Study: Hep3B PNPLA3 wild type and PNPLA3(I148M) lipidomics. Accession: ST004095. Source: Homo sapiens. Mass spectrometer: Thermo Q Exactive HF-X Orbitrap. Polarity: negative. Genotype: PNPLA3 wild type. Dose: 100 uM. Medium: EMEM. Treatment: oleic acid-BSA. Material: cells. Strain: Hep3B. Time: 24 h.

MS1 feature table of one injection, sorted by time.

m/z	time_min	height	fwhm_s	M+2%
222.8778	0.94	1.1e5	11	-
220.8771	0.94	7.6e4	11	-
333.1131	0.94	7.0e4	9	-
351.1237	0.94	4.3e4	6	-
305.1183	0.96	2.9e5	8	-
447.1342	0.96	1.9e5	6	13
411.1601	0.96	1.5e5	10	6
543.0731	0.96	1.4e5	6	-
211.0972	0.96	1.1e5	7	-
517.2019	0.96	7.1e4	9	-
219.8782	0.96	6.9e4	11	-
922.4807	0.96	6.2e4	11	23
216.8792	0.96	5.8e4	11	-
623.2440	0.96	4.5e4	6	-
305.0817	0.96	4.0e4	5	-
242.1759	0.97	1.8e5	7	-
419.1112	0.97	5.3e4	10	-
514.8928	0.99	4.1e4	10	-
295.1549	1.02	1.1e5	9	-
423.1637	1.10	9.6e4	8	-
212.8813	1.11	5.6e4	15	-
210.8836	1.13	8.5e4	14	-
271.0159	1.13	7.1e4	12	-
239.0671	1.14	4.2e4	6	-
235.1701	1.14	3.9e4	11	-
293.1759	1.16	3.5e5	9	-
297.1530	1.16	1.3e5	8	9
239.1286	1.17	3.1e5	8	-
236.1052	1.17	7.4e4	9	-
221.1545	1.17	5.5e4	9	-
242.0820	1.19	2.0e5	9	-
356.0752	1.19	5.0e4	9	-
236.1415	1.19	4.2e4	10	-
387.2864	1.24	1.4e5	9	-
308.0751	1.24	5.6e4	9	-
309.1740	1.27	3.4e5	8	107
293.1395	1.33	4.5e4	12	-
353.2003	1.35	1.9e5	8	-
389.1587	1.35	5.3e4	12	-
397.2264	1.38	8.9e4	10	-
280.1554	1.41	4.5e4	10	-
388.1555	1.43	1.8e5	12	-
502.1484	1.43	9.1e4	12	-
441.2526	1.43	4.7e4	9	-
233.1544	1.51	5.6e4	10	-
326.1876	1.51	4.8e4	17	-
498.2626	1.57	7.7e4	7	-
481.2571	1.59	4.8e4	8	-
555.2726	1.60	3.1e5	7	7
415.3177	1.62	4.3e4	9	-
353.2003	1.64	2.8e5	6	5
221.1543	1.65	4.8e4	11	-
397.2263	1.70	1.6e5	7	-
512.2992	1.73	1.5e5	9	6
441.2526	1.75	9.1e4	7	-
391.2853	1.76	1.4e5	8	-
612.3305	1.76	7.5e4	9	-
485.2787	1.78	4.5e4	6	-
524.2781	1.83	3.6e5	6	5
250.1446	1.86	1.1e5	9	-
588.3307	1.88	1.2e5	12	-
450.2626	1.89	1.1e5	11	-
478.2939	1.91	5.3e4	11	-
564.3305	1.94	9.7e4	18	9
476.2781	1.96	8.6e4	8	-
552.2731	1.96	4.8e4	6	-
526.2935	2.02	4.0e4	7	-
483.2728	2.06	9.9e4	8	-
526.3148	2.10	1.5e5	10	5
264.1605	2.11	1.6e5	17	-
378.1533	2.13	4.8e4	16	-
337.2054	2.15	1.5e5	7	-
552.3306	2.24	5.7e4	11	-
590.3464	2.32	5.9e4	15	-
381.2316	2.36	1.1e5	6	-
699.3805	2.44	4.2e4	7	-
473.2823	2.47	2.1e5	6	-
425.2578	2.48	5.9e4	6	-
255.2328	2.53	6.7e4	15	-
608.3179	2.55	2.2e5	9	-
300.0964	2.55	2.0e5	166	-
264.9344	2.55	4.8e4	3	-
204.9565	2.55	4.1e4	4	-
676.3055	2.56	7.3e4	11	-
469.2838	2.56	4.0e4	6	-
210.9687	2.58	8.1e4	101	-
670.2885	2.58	5.4e4	11	-
540.5580	2.59	4.6e4	10	-
302.8296	2.59	4.3e4	17	-
520.2648	2.61	9.4e4	7	-
744.2922	2.61	4.3e4	12	-
280.9829	2.62	4.0e4	24	-
271.0158	2.64	1.7e5	29	-
321.2102	2.64	1.3e5	7	-
401.0824	2.64	6.3e4	27	-
340.2031	2.64	5.1e4	19	-
359.0705	2.64	4.8e4	21	-
232.9862	2.65	2.1e5	25	-
515.2623	2.65	1.1e5	6	-
275.0762	2.65	1.0e5	33	-
447.2750	2.65	7.9e4	7	-
262.0747	2.65	4.4e4	24	-
212.9644	2.65	4.3e4	45	-
212.9786	2.68	3.4e5	25	-
264.9342	2.68	4.6e4	15	-
569.4079	2.68	4.2e4	5	-
373.2593	2.70	7.9e4	8	-
288.2926	2.70	5.6e4	11	-
641.3773	2.72	2.3e5	10	-
441.2467	2.72	9.9e4	17	-
703.3481	2.72	6.3e4	10	-
573.1425	2.72	5.2e4	9	-
344.9789	2.72	4.5e4	20	-
299.9188	2.73	1.3e5	21	-
709.3653	2.73	8.5e4	7	-
512.3629	2.73	8.5e4	9	-
634.3337	2.73	8.2e4	11	-
1101.7818	2.73	4.3e4	6	-
387.1030	2.73	4.3e4	22	-
777.3521	2.73	4.2e4	8	-
506.3247	2.74	3.9e5	12	-
553.3248	2.76	1.3e5	7	-
569.3545	2.76	5.4e4	9	-
407.1686	2.76	4.9e4	18	-
384.9350	2.78	1.0e5	27	-
314.1121	2.78	7.0e4	69	-
348.9539	2.78	6.1e4	26	-
546.2813	2.79	1.0e5	7	-
214.4921	2.79	6.7e4	9	-
281.2486	2.79	5.4e4	20	-
214.4957	2.81	6.6e4	9	-
491.2623	2.84	1.7e5	13	-
423.2749	2.85	7.7e4	9	-
413.2460	2.85	4.3e4	13	-
301.2172	2.95	4.7e4	10	-
524.3356	3.03	1.7e5	13	-
436.2832	3.09	1.4e5	8	-
599.3203	3.11	2.0e5	6	6
526.3515	3.17	1.4e5	13	6
438.2989	3.19	6.8e4	7	-
494.3251	3.19	5.9e4	11	-
271.2280	3.24	1.0e5	7	-
537.3199	3.24	4.1e4	9	-
466.2937	3.25	1.7e5	8	-
552.3673	3.30	4.3e4	15	-
580.3620	3.33	5.0e4	12	-
327.2329	3.47	9.5e4	11	-
398.1400	3.65	4.3e4	13	-
353.1426	3.68	7.8e4	16	-
384.9352	3.78	2.4e5	22	-
253.2170	3.78	1.8e5	12	-
271.0159	3.78	1.7e5	24	-
694.4303	3.78	6.8e4	25	-
368.9614	3.78	6.6e4	19	-
348.9540	3.78	4.8e4	15	-
452.9225	3.78	3.9e4	25	-
303.2328	3.79	1.8e5	7	-
375.2751	3.82	1.1e5	7	-
443.2624	3.82	7.1e4	16	-
229.1441	3.92	4.5e4	18	-
212.9787	3.95	3.6e5	34	-
344.9788	3.95	4.7e4	26	-
636.3492	3.96	3.5e5	11	-
698.3199	3.96	1.1e5	8	-
720.4457	3.96	7.1e4	22	-
568.1162	3.96	6.1e4	12	-
242.1758	3.96	4.7e4	13	-
558.3331	3.96	4.2e4	8	-
214.4938	3.98	1.0e5	10	-
772.3236	3.98	6.0e4	9	-
840.3119	3.98	5.3e4	12	-
834.2947	3.98	4.5e4	12	-
302.8325	3.98	4.4e4	13	-
513.2849	3.99	6.3e4	14	-
704.3369	4.01	9.0e4	13	-
1091.7251	4.01	8.9e4	8	-
313.2382	4.01	6.5e4	8	-
500.2074	4.01	5.7e4	12	-
280.9827	4.01	5.7e4	10	-
239.0921	4.01	5.4e4	12	-
766.3070	4.01	5.2e4	12	-
632.3931	4.01	4.5e4	17	-
227.0921	4.01	4.3e4	16	-
277.1444	4.01	4.2e4	9	-
473.2824	4.02	1.4e5	7	-
329.2484	4.02	1.0e5	5	-
210.8836	4.02	7.7e4	23	-
1003.6733	4.02	7.0e4	6	-
481.3310	4.02	6.0e4	15	-
568.6175	4.02	5.9e4	12	-
718.5668	4.02	4.8e4	4	-
564.4323	4.02	4.2e4	9	-
214.4910	4.04	1.1e5	10	-
264.9343	4.04	8.5e4	16	-
283.2643	4.04	7.0e4	13	-
207.0882	4.04	6.3e4	28	-
616.2837	4.04	6.1e4	7	-
236.1050	4.04	5.9e4	10	-
221.1542	4.04	5.4e4	10	-
428.2863	4.04	5.1e4	8	-
